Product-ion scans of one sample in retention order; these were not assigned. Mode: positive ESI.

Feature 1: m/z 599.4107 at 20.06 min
Mz = [130.0609, 564.4131, 397.3165, 565.4097, 406.1255, 146.0666, 349.1389, 469.3184, 101.0706, 379.2048, 290.0654, 522.2426, 282.2479, 382.3279, 110.0554, 464.1994, 527.3118, 178.0901, 117.0699, 119.0604, 279.2730, 307.1788];
rel = [999, 842, 736, 736, 694, 599, 578, 558, 515, 515, 505, 505, 494, 494, 484, 484, 473, 452, 442, 442, 442, 442];

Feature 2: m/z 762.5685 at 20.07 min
Mz = [326.1499, 280.1395, 745.5299, 291.2047, 312.1136, 663.3589, 341.2323, 350.2457, 407.2885, 429.2539, 109.0265, 760.5361, 465.3285, 551.2939, 387.2553, 496.3586, 499.2079, 437.2025, 367.2521, 445.2499, 117.0904, 358.2092];
rel = [999, 438, 430, 365, 354, 339, 295, 295, 281, 281, 241, 241, 230, 230, 222, 215, 215, 211, 208, 208, 204, 204];

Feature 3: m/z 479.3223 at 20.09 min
Mz = [369.2624, 387.2728, 370.2658, 97.0239, 109.0264, 95.0816, 388.2712, 299.2584, 145.0499, 127.0408, 407.2946, 109.0994, 111.1196, 371.2745, 125.1299, 99.0448, 123.1142, 97.0958];
rel = [999, 332, 250, 118, 84, 78, 74, 49, 49, 45, 42, 41, 39, 35, 31, 29, 27, 23];

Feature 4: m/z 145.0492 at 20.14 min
Mz = [113.0257, 118.0608, 116.0690, 112.9368];
rel = [999, 117, 87, 82];

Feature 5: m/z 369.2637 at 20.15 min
Mz = [100.0724, 353.2422, 109.0323, 95.0825, 293.2197, 352.2096, 300.1666, 111.1104, 335.2363, 367.1108, 119.0835, 99.0187, 291.0141, 361.2802, 322.1810, 103.0499, 350.3010, 367.3444, 315.2073, 357.2430, 144.0386, 312.2041];
rel = [999, 542, 253, 167, 165, 165, 159, 150, 150, 145, 139, 136, 133, 133, 125, 122, 122, 122, 119, 119, 116, 116];

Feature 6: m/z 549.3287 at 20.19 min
Mz = [369.2610, 387.2641, 370.2541, 429.2486, 547.3459, 109.1031, 125.1286, 388.2754, 513.2864, 430.2469, 95.0824, 362.1182, 128.0722, 357.2936, 512.3336, 402.0256, 109.0221, 531.3394, 207.2009, 335.1874, 289.1324, 112.0423];
rel = [999, 294, 225, 144, 139, 111, 89, 86, 84, 81, 74, 53, 52, 51, 51, 48, 47, 47, 46, 46, 45, 44];

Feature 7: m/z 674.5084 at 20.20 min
Mz = [674.5056, 657.4813, 291.2162, 658.4738, 117.0887, 349.2503, 388.2707, 408.3051, 387.2658, 659.4805, 309.2253, 483.3526, 367.2596, 427.2191, 425.3188, 369.2468, 459.2849, 671.4380, 547.3133, 407.2971, 672.5073, 465.3501];
rel = [999, 401, 222, 169, 127, 108, 105, 90, 72, 68, 61, 58, 57, 56, 52, 50, 49, 46, 45, 45, 45, 43];

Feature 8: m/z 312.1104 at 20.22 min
Mz = [312.1125, 140.0499, 143.0917, 86.0607, 274.2100, 107.0722, 116.0599, 255.0769, 195.0562, 146.1088, 297.0167, 296.2351, 295.1211, 105.0635, 213.1324, 165.0637, 246.2948, 277.2176, 166.9380, 284.1396, 294.7622, 167.1652];
rel = [999, 237, 59, 55, 54, 52, 52, 46, 41, 40, 39, 38, 35, 27, 27, 26, 24, 23, 21, 17, 17, 16];

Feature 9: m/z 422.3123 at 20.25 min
Mz = [91.0489, 115.0737, 99.0779, 97.0531, 105.0617, 403.2558, 290.0445, 387.2326, 325.2283, 351.2723, 405.2548, 269.1458, 276.0915, 420.2384, 349.2241, 267.1693, 329.2400, 370.2729, 261.2337, 386.1883, 110.0646, 291.1047];
rel = [999, 999, 684, 622, 622, 552, 543, 543, 473, 473, 447, 429, 421, 421, 403, 394, 394, 377, 368, 368, 359, 359];

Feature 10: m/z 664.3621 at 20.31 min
Mz = [664.3598, 501.3056, 502.3116, 390.2761, 389.2764, 357.2776, 372.2609, 388.2746, 387.2799, 341.2537, 661.4126, 369.2585, 588.4153, 105.0541, 662.7782, 274.1801, 330.2462, 648.3265, 654.1597];
rel = [999, 70, 61, 59, 48, 29, 27, 26, 22, 18, 18, 16, 15, 15, 15, 13, 13, 13, 13];

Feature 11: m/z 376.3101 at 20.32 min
Mz = [357.2787, 358.2799, 339.2668, 107.0846, 105.0665, 119.0845, 109.1020, 321.2574, 91.0493, 95.0800, 135.1201, 121.0983, 359.2829, 275.1953, 340.2739, 133.0995, 261.1804, 93.0714, 120.0896, 97.0598];
rel = [999, 269, 191, 139, 102, 91, 71, 63, 58, 56, 52, 52, 51, 36, 35, 34, 31, 27, 25, 20];

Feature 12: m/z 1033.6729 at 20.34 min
Mz = [387.2748, 479.3224, 369.2631, 388.2773, 480.3239, 461.3108, 370.2657, 145.0492, 641.3733, 97.0254, 127.0376, 549.3262, 357.2767, 109.0279, 389.2797, 481.3266, 111.1168, 462.3184, 779.5704, 125.1328, 443.3001, 642.3761];
rel = [999, 804, 454, 252, 238, 169, 106, 82, 77, 64, 63, 55, 54, 49, 40, 39, 36, 35, 31, 27, 26, 25];

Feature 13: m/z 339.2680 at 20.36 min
Mz = [339.2634, 321.2619, 322.2603, 337.2339, 105.0634, 251.1782, 310.3445, 323.3245, 273.2496, 96.0848, 129.0751, 97.0667, 144.0843, 153.0694, 295.2437, 113.0469, 131.0790, 265.2000, 303.3047, 267.2219, 95.0766, 130.0658];
rel = [999, 446, 188, 170, 103, 83, 83, 83, 77, 76, 74, 71, 71, 69, 69, 67, 65, 65, 62, 60, 57, 57];

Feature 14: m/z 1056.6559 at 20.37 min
Mz = [663.3569, 664.3594, 665.3672, 666.3813];
rel = [999, 499, 127, 21];

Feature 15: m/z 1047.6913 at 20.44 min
Mz = [401.2890, 387.2744, 479.3195, 658.3995, 357.2797, 369.2621, 402.2955, 383.2793, 375.2891, 641.3761, 97.0268, 659.4081, 480.3205, 793.5851, 358.2858, 384.2800, 376.2932, 388.2742, 642.3812, 461.3042, 370.2633, 403.2920];
rel = [999, 466, 464, 388, 344, 317, 241, 236, 186, 139, 103, 101, 83, 75, 74, 62, 56, 55, 49, 41, 40, 35];

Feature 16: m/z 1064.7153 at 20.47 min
Mz = [672.4169, 401.2875, 677.3688, 673.4199, 383.2808, 675.3576, 402.2903, 97.0250, 674.4209, 384.2803, 676.3588, 678.3641, 399.2738, 670.3972, 491.3279, 127.0365, 357.2820, 493.3365, 671.4130, 400.2620, 403.3143];
rel = [999, 680, 409, 354, 286, 206, 192, 108, 105, 64, 62, 44, 40, 38, 38, 28, 25, 25, 21, 21, 20];

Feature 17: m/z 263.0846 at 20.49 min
Mz = [140.0493, 263.0807, 141.0505, 167.0634, 115.0517, 113.0448, 114.0347, 108.0862, 195.0509, 185.0712, 168.0624, 116.0599, 142.0467];
rel = [999, 452, 194, 155, 86, 77, 36, 35, 35, 33, 28, 21, 21];

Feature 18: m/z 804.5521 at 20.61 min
Mz = [414.2697, 413.2668, 415.2721, 416.2707];
rel = [999, 906, 318, 47];

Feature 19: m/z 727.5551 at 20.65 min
Mz = [283.2416, 301.2522, 284.2444, 373.2739, 302.2660, 335.2181, 337.2415, 319.2482, 355.2570, 336.2237, 338.1982, 413.2586, 709.5524, 537.4743, 323.1865, 321.2182, 408.3038, 305.2231, 710.5333, 317.2202, 285.2421, 374.2768];
rel = [999, 647, 167, 140, 139, 113, 93, 66, 58, 52, 52, 49, 48, 45, 39, 37, 37, 35, 33, 31, 28, 28];

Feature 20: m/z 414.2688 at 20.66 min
Mz = [355.2624, 414.2713, 337.2513, 373.2686, 356.2679, 107.0831, 105.0635, 374.2842, 338.2528, 93.0658, 91.0499, 119.0853, 397.3101, 109.0956, 261.1780, 95.0815, 133.0971, 121.0974, 319.2397, 320.2487, 296.2039, 117.0684];
rel = [999, 574, 452, 375, 183, 142, 96, 87, 80, 70, 68, 64, 61, 56, 51, 50, 48, 47, 46, 40, 40, 37];

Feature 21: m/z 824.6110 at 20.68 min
Mz = [416.3174, 417.3125, 435.3261, 434.3270, 438.3515, 385.3108, 341.2817, 418.3214, 437.2561, 436.3340, 367.3075, 343.2794, 401.3356, 413.2602, 323.2752, 342.2783, 383.3127, 324.2689, 355.2701, 403.3023, 435.1890, 420.3252];
rel = [999, 541, 398, 390, 187, 160, 124, 104, 101, 96, 84, 68, 68, 65, 63, 59, 56, 53, 44, 44, 41, 40];

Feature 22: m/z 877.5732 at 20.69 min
Mz = [489.2681, 488.2910, 487.2930, 355.2669, 490.2651, 373.2751, 337.2411, 491.1697, 455.2942, 356.2623, 471.3029, 487.4360, 451.2159, 408.3719, 411.3049, 459.3362, 488.4698, 456.3260, 316.1089, 409.3642, 487.7653, 480.0640];
rel = [999, 733, 521, 354, 249, 193, 103, 84, 64, 63, 60, 44, 39, 38, 37, 35, 34, 31, 31, 31, 30, 28];

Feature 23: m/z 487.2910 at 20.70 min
Mz = [487.2969, 355.2558, 96.0374, 105.0639, 453.3091, 356.2696, 462.2061, 467.2000, 449.3416, 422.3070, 467.3538, 473.3165, 397.2836, 468.3239, 273.2443, 363.9140, 373.2702, 304.1009, 111.0402, 291.2404, 344.0439, 137.1316];
rel = [999, 141, 115, 90, 88, 73, 68, 63, 62, 58, 57, 53, 52, 50, 49, 46, 45, 44, 42, 42, 42, 41];

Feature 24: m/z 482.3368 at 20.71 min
Mz = [285.2411, 303.2562, 480.3203, 286.2499, 373.2575, 409.2974, 421.2779, 374.2581, 369.2976, 410.3204, 427.3090, 479.3196, 385.3368, 448.2992, 107.0894, 378.7843, 269.2237, 351.0974, 352.1405, 445.3329, 145.0450, 393.2132];
rel = [999, 161, 154, 134, 65, 61, 39, 33, 31, 29, 29, 28, 27, 26, 24, 24, 23, 23, 22, 22, 21, 21];

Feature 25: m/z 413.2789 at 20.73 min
Mz = [413.2773, 395.2879, 355.2712, 373.2847, 397.3212, 396.2509, 356.2754, 107.0884, 358.2543, 91.0486, 119.0834, 411.2564, 359.2719, 311.2263, 270.1437, 337.2439, 105.0720, 411.1855, 333.2307, 287.1956, 101.0589, 125.0548];
rel = [999, 96, 56, 46, 31, 25, 23, 23, 22, 21, 19, 19, 18, 18, 16, 15, 15, 14, 14, 13, 12, 12];

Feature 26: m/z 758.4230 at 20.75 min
Mz = [387.2711, 369.2585, 388.2770, 549.2311, 109.0282, 413.2746, 335.2187, 561.3351, 339.2337, 370.2754, 368.1888, 97.0240, 544.3315, 408.3047, 381.1792, 756.4440, 514.2945, 414.2858, 340.2473, 397.3016, 120.0425, 435.2455];
rel = [999, 319, 246, 201, 158, 147, 131, 120, 102, 92, 88, 86, 85, 72, 70, 70, 69, 68, 67, 65, 64, 62];

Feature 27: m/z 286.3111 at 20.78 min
Mz = [286.3104, 284.3322, 268.2987, 269.2991];
rel = [999, 653, 62, 33];

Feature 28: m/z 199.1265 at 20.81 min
Mz = [115.0533, 102.0465, 103.0551, 107.0450, 116.0565, 117.0614, 91.0457, 197.1218, 141.0889, 126.0740, 159.0985, 97.0275, 111.0289, 143.0732, 108.0669, 118.0754, 129.0391, 131.0504, 114.9700, 183.0954, 109.0538, 168.0932];
rel = [999, 649, 448, 185, 176, 172, 136, 131, 100, 99, 91, 88, 86, 84, 82, 82, 81, 81, 79, 74, 68, 68];

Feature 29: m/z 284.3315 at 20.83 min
Mz = [284.3321, 268.3032];
rel = [999, 9];

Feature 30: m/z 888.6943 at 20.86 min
Mz = [471.3094, 397.3090, 469.3669, 473.3157, 368.3008, 439.3618, 468.3629, 415.3224, 386.3111, 438.3551, 443.3038, 398.3138, 440.3726, 385.3033, 416.3280, 470.3723, 872.6425, 367.2981, 369.3069, 501.2702, 874.6623, 387.3209];
rel = [999, 686, 607, 472, 323, 313, 301, 292, 288, 266, 246, 218, 212, 211, 200, 195, 195, 164, 151, 151, 133, 126];

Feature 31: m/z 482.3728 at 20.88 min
Mz = [286.3060, 285.2348, 465.3473, 107.0820, 480.3367, 317.2198, 117.0817, 291.2051, 398.3196, 330.1883, 443.2974, 251.2056, 110.0643, 332.1688, 411.3279, 463.2644, 292.7123, 97.0627, 404.8777, 309.2384, 384.2092, 421.0705];
rel = [999, 206, 158, 96, 92, 90, 83, 75, 74, 70, 64, 61, 58, 57, 57, 57, 56, 54, 50, 49, 49, 49];

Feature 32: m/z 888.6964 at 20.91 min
Mz = [130.0465, 469.3646, 471.2958, 663.3575, 109.0240, 509.3601, 317.1501, 262.1394, 382.1512, 415.3227, 642.3282, 875.5490, 467.4088, 499.2997, 443.3216, 455.3214, 474.3387, 502.3662, 407.2798, 566.3066, 561.6465, 676.2386];
rel = [999, 906, 859, 813, 662, 651, 593, 523, 523, 511, 511, 511, 488, 488, 476, 476, 476, 476, 465, 465, 453, 453];

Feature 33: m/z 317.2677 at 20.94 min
Mz = [299.2560, 300.2526, 95.0805, 109.1023, 96.0778, 125.1372, 123.1131, 99.0841, 275.1619, 301.2240, 271.1995, 97.1129, 95.0103, 103.0679, 298.1050, 94.0675, 203.1127, 91.0542, 281.2464, 302.2045, 100.0759, 107.0802];
rel = [999, 334, 216, 198, 80, 78, 73, 55, 55, 53, 52, 50, 49, 46, 45, 42, 41, 41, 41, 41, 40, 39];

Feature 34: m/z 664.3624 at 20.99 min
Mz = [664.3578, 501.3073, 502.3012, 662.4944, 301.2631, 389.2043, 319.2765, 662.8027, 302.2614, 292.2116];
rel = [999, 42, 31, 23, 23, 21, 18, 17, 16, 13];

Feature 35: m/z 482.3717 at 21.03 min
Mz = [409.3112, 285.2450, 427.3199, 410.3120, 465.3410, 428.3217, 99.0774, 117.0901, 286.3087, 411.3130, 115.0734, 105.0716, 303.2405, 113.0903, 429.3438, 299.2176, 287.3010, 480.3115, 107.0837, 373.2789, 157.1123, 407.3058];
rel = [999, 513, 418, 327, 297, 233, 204, 170, 151, 126, 125, 100, 77, 76, 65, 60, 57, 55, 53, 53, 50, 47];

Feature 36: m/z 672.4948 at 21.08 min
Mz = [672.4899, 380.1305, 291.2139, 399.3114, 637.4368, 115.0701, 109.1011, 127.0390, 335.1820, 407.2977, 130.0604, 313.2708, 369.2584, 348.2375, 657.4684, 270.0479, 496.2667, 389.2823, 117.0943, 653.4659, 515.2087, 316.1034];
rel = [999, 241, 160, 121, 109, 104, 85, 78, 76, 76, 73, 72, 72, 69, 69, 68, 67, 61, 59, 59, 58, 56];

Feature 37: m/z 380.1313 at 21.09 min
Mz = [365.3118, 378.2271, 361.1937, 107.0759, 326.0069, 345.2166, 363.2490, 96.0408, 105.0554, 130.0857, 361.3437, 346.2831, 349.1168, 364.2505, 99.0188, 109.0995, 125.0666, 347.2379, 292.0796, 311.0677, 378.3252, 91.0472];
rel = [999, 847, 666, 561, 561, 561, 523, 495, 476, 466, 466, 457, 457, 457, 447, 438, 438, 438, 419, 419, 409, 400];

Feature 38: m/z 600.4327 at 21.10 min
Mz = [101.0589, 318.1721, 583.4005, 598.3634, 584.3959, 119.0813, 383.3291, 585.4019, 382.7680, 459.1532, 107.0883, 265.0873, 341.0899, 582.3240, 385.1882, 474.1328, 516.3024, 284.2455, 307.2037, 317.2183, 485.2232, 294.1194];
rel = [999, 706, 548, 483, 418, 413, 353, 326, 320, 304, 299, 299, 293, 288, 277, 277, 277, 266, 261, 261, 261, 250];

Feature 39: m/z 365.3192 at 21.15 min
Mz = [365.3164, 295.2442, 119.0938, 349.2856, 109.1042, 105.0609, 107.0828, 91.0491, 131.0869, 271.2520, 311.2386, 133.1026, 95.0831, 184.1243, 328.2374, 115.0327, 283.2400, 197.1269, 300.1435, 337.2999, 111.1232, 331.2123];
rel = [999, 180, 134, 127, 115, 83, 76, 71, 64, 64, 63, 47, 45, 45, 44, 43, 42, 41, 39, 39, 39, 39];

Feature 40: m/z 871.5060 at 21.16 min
Mz = [438.3570, 367.2987, 857.6858, 385.3069, 365.3205, 454.3873, 349.2868, 383.3304, 858.6893, 403.3217, 839.6771, 421.3295, 368.3065, 439.3561, 386.3128, 401.3317, 366.3149, 840.6671, 113.0973, 455.3955, 384.3425, 821.6541];
rel = [999, 998, 962, 658, 507, 400, 318, 315, 231, 179, 174, 145, 115, 112, 98, 91, 78, 53, 52, 47, 47, 39];

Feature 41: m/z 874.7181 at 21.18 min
Mz = [368.3033, 385.3122, 859.6902, 367.2989, 439.3598, 858.6827, 438.3560, 386.3134, 366.3172, 443.3133, 369.3095, 365.3298, 455.3058, 455.3845, 350.3007, 440.3585, 454.3958, 841.6993, 403.3183, 454.2877, 349.2967, 384.3316];
rel = [999, 779, 757, 743, 662, 618, 604, 540, 491, 453, 303, 254, 247, 233, 232, 230, 217, 196, 183, 174, 167, 164];

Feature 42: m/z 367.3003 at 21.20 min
Mz = [367.2950, 365.3203, 144.9504, 95.0826, 121.0999, 105.0656, 309.2633, 349.3091, 131.0842, 350.2965, 319.2619, 91.0532, 271.2372, 351.2325, 109.0642, 353.9866, 114.0819, 127.0424, 123.0875, 145.0954, 313.1742, 276.0887];
rel = [999, 616, 164, 131, 123, 115, 108, 99, 97, 97, 92, 90, 90, 89, 80, 77, 76, 71, 69, 69, 69, 67];

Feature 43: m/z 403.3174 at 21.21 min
Mz = [367.2994, 349.2863, 368.3019, 295.2434, 105.0650, 385.2917, 350.2940, 107.0795, 95.0828, 91.0484, 369.1730, 296.2395, 309.2442, 365.3245, 325.2704, 270.0841, 279.2195, 288.0815, 108.0828, 401.2022, 283.2540, 119.1038];
rel = [999, 507, 370, 215, 181, 180, 179, 161, 92, 77, 76, 72, 71, 66, 65, 57, 57, 57, 54, 54, 54, 51];

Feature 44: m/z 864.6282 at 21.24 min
Mz = [432.3102, 447.2733, 444.3106, 429.3779, 443.3023, 492.3378, 428.3558, 432.4635, 303.2533, 433.3156, 445.3345, 371.1688, 487.3172, 541.3316, 309.1825, 445.2831, 488.2696, 273.1375, 366.3095, 508.2708, 303.9925, 133.0802];
rel = [999, 351, 273, 221, 192, 142, 138, 138, 133, 121, 121, 119, 119, 119, 116, 114, 114, 112, 112, 104, 102, 100];

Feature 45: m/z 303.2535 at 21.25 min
Mz = [95.0812, 301.1487, 105.0639, 272.0820, 122.0558, 117.0539, 152.9813, 273.1181, 120.0364, 269.2053, 130.0678, 284.0643, 301.1819, 257.2305, 113.0769, 126.8474, 118.0895, 284.1429, 285.0209, 286.1118, 275.7999, 274.9410];
rel = [999, 535, 491, 429, 412, 394, 394, 394, 368, 368, 359, 359, 359, 350, 333, 333, 324, 254, 219, 219, 184, 175];

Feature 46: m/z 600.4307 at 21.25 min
Mz = [101.0572, 600.4291, 410.3029, 297.0878, 583.3956, 598.4169, 105.0685, 433.3124, 396.0601, 571.5485, 408.2100, 265.0872, 584.4335, 287.3141, 519.1074, 333.2272, 110.0674, 121.0542, 271.1350, 285.2436, 385.1874, 393.2933];
rel = [999, 314, 289, 121, 119, 111, 90, 84, 80, 78, 68, 66, 65, 64, 63, 59, 57, 57, 57, 57, 56, 55];

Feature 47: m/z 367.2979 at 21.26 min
Mz = [365.2486, 332.2377, 349.2795, 105.0717, 292.1277, 152.1325, 349.1904, 307.0366, 307.1325, 274.0687, 283.9975, 297.1255, 110.0655, 113.0929, 255.2150, 295.1203, 98.9862, 323.2208, 145.0453, 106.0693, 253.1082, 112.0822];
rel = [999, 275, 270, 251, 246, 232, 232, 227, 223, 218, 213, 208, 204, 204, 204, 199, 194, 189, 180, 175, 175, 170];

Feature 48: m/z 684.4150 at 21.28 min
Mz = [395.2795, 413.2872, 377.2668, 396.2849, 359.2569, 414.2850, 387.2715, 378.2752, 369.2608, 341.2492, 109.0308, 347.2497, 397.2898, 682.4188, 360.2731, 335.2561, 415.2899, 487.3282, 342.2400, 109.0956, 388.2693, 95.0840];
rel = [999, 638, 553, 321, 311, 253, 174, 142, 106, 78, 71, 71, 59, 56, 50, 49, 49, 49, 47, 45, 45, 45];

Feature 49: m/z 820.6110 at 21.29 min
Mz = [805.5488, 806.5640, 409.2451, 689.3737, 461.2443, 397.2881, 677.3699, 385.3173, 485.3245, 678.3589, 460.2719, 597.4014, 340.2433, 794.0806, 617.3671, 687.3601, 295.0883, 635.3649, 759.2737, 803.5690, 392.2569, 407.2862];
rel = [999, 927, 693, 693, 637, 580, 548, 524, 467, 443, 435, 435, 427, 427, 419, 419, 411, 411, 395, 395, 387, 387];

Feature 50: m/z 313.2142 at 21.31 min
Mz = [313.2116, 109.0722, 97.0610, 295.2230, 91.0474, 277.2477, 278.2260, 119.0762, 279.2183, 117.0844, 116.0412, 147.1186, 115.0318, 159.0474, 145.0985, 51.9872, 276.1897, 261.2663, 297.2086, 271.2105, 107.0975, 296.1687];
rel = [999, 619, 571, 420, 243, 197, 174, 171, 154, 143, 140, 140, 137, 137, 131, 120, 114, 111, 111, 108, 103, 103];

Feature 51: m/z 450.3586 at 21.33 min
Mz = [379.2987, 397.3063, 380.2996, 281.2281, 381.3123, 432.3105, 398.3105, 361.2897, 105.0667, 299.2434, 433.3103, 399.3200, 107.0835, 282.2272, 297.2153, 271.2083, 307.2420, 415.3191, 121.0945, 448.3267, 279.2018, 119.0815];
rel = [999, 550, 310, 184, 144, 120, 115, 108, 80, 73, 68, 59, 58, 54, 45, 42, 42, 32, 27, 26, 25, 23];

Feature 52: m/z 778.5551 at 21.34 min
Mz = [778.5525, 762.5300, 761.5231, 763.5243, 322.2791, 606.5453, 618.1818, 162.9654, 312.1266, 605.5355, 533.3006, 567.3994, 385.1967, 456.3111, 455.3075, 487.2973, 275.2386, 83.8778, 111.0779, 294.1060, 302.0940, 433.1021];
rel = [999, 246, 202, 60, 59, 55, 53, 52, 50, 46, 44, 44, 43, 42, 39, 34, 34, 33, 33, 32, 31, 31];

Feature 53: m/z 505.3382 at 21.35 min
Mz = [395.2856, 359.2578, 503.3096, 377.2668, 293.2491, 277.1937, 337.2424, 342.2191, 291.2162, 119.0961, 488.3617, 469.2827, 470.3544, 486.3008, 502.3731, 360.2689, 133.0969, 347.3250, 371.1926, 473.3228, 118.0739, 312.0882];
rel = [999, 864, 825, 561, 522, 509, 483, 477, 470, 451, 445, 432, 419, 393, 387, 374, 361, 361, 354, 348, 335, 329];

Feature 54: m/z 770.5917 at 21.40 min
Mz = [770.5893, 455.3091, 522.3392, 451.3392, 449.2268, 401.2939, 456.3161, 453.2163, 399.3133, 386.1417, 387.2593, 310.2465, 428.2564, 393.3044, 768.4722, 359.2076, 369.1602, 753.5444, 455.1516, 315.1942, 521.3065, 97.0247];
rel = [999, 212, 57, 41, 39, 38, 34, 34, 33, 32, 32, 31, 31, 31, 31, 30, 30, 29, 29, 28, 28, 27];

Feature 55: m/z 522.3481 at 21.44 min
Mz = [486.3543, 108.0422, 468.3415, 288.0895, 487.3465, 520.3634, 355.2588, 520.1955, 504.3631, 481.3336, 126.0540, 394.2673, 503.3221, 387.1809, 111.0413, 505.3454, 441.3464, 270.0842, 337.2574, 469.3332, 502.2778, 319.1336];
rel = [999, 879, 278, 265, 247, 239, 235, 229, 213, 176, 151, 143, 137, 136, 134, 125, 115, 112, 98, 97, 97, 94];

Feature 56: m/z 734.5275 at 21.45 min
Mz = [734.5225, 717.4994, 732.5331, 718.5013, 715.5046, 716.5228, 409.3170, 732.3835, 445.2563, 395.2446, 277.1820, 291.2115, 117.0865, 397.1958, 355.1843, 111.1136, 424.2158, 401.2614, 379.2896, 508.2191, 349.2520, 262.1151];
rel = [999, 230, 219, 132, 103, 73, 66, 60, 59, 54, 50, 50, 49, 49, 48, 47, 46, 45, 44, 43, 43, 42];

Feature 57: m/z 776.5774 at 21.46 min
Mz = [776.5701, 605.5444, 606.5598, 761.5015, 759.5176, 760.5286, 401.2779, 449.2505, 408.3004, 468.2729, 400.3311, 463.2880, 414.2222, 621.4641, 359.2253, 291.2269, 471.3387, 105.0606, 333.1819, 437.3018, 507.2655, 110.0990];
rel = [999, 375, 360, 261, 176, 165, 161, 156, 127, 124, 119, 108, 101, 101, 99, 96, 95, 93, 91, 91, 90, 88];

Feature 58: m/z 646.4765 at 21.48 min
Mz = [646.4720, 629.4481, 630.4464, 503.2977, 631.4493, 397.2388, 353.2154, 586.4135, 333.1983, 415.2526, 285.0926, 335.2120, 133.0800, 309.2029, 265.1639, 597.1381, 338.1060, 316.1588, 520.3358, 365.2954, 310.2119, 460.2808];
rel = [999, 558, 287, 154, 81, 56, 49, 43, 42, 42, 35, 33, 32, 31, 30, 26, 26, 25, 25, 24, 24, 24];

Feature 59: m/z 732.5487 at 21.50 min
Mz = [732.5449, 715.5223, 407.3090, 717.5161, 117.0927, 291.2128, 716.5212, 358.3003, 349.2672, 718.5041, 477.2708, 381.2242, 315.1900, 304.1932, 437.2844, 576.2683, 307.1770, 419.2359, 730.4836, 110.0984, 677.4608, 317.2004];
rel = [999, 151, 141, 138, 130, 119, 116, 94, 93, 93, 74, 64, 62, 61, 61, 58, 56, 50, 49, 48, 48, 46];

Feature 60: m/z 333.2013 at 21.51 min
Mz = [109.0964, 97.0589, 291.0770, 331.2695, 317.2108, 247.9323, 270.2286, 331.1615, 100.0716, 105.0699, 295.2318, 315.0930, 103.0495, 270.1161, 315.2525, 313.2218, 288.1463, 302.1531, 110.0688, 289.0773, 283.6894, 299.1871];
rel = [999, 702, 603, 520, 446, 413, 413, 413, 388, 355, 355, 347, 330, 322, 322, 305, 264, 256, 239, 215, 206, 206];

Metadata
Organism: Bacteria (unidentified marine isolate)
Mass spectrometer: micrOTOF-Q II
Study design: Marine bacteria isolates were grown in A1 liquid medium and extracted with ethyl acetate for molecular networking. Isolates are annotated with insecticidal and cytotoxic activity and origin.
Medium: A1 liquid medium
Material: bacterial culture extract
Extract: ethyl acetate
Method: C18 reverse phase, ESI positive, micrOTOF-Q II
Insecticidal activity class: C
Title: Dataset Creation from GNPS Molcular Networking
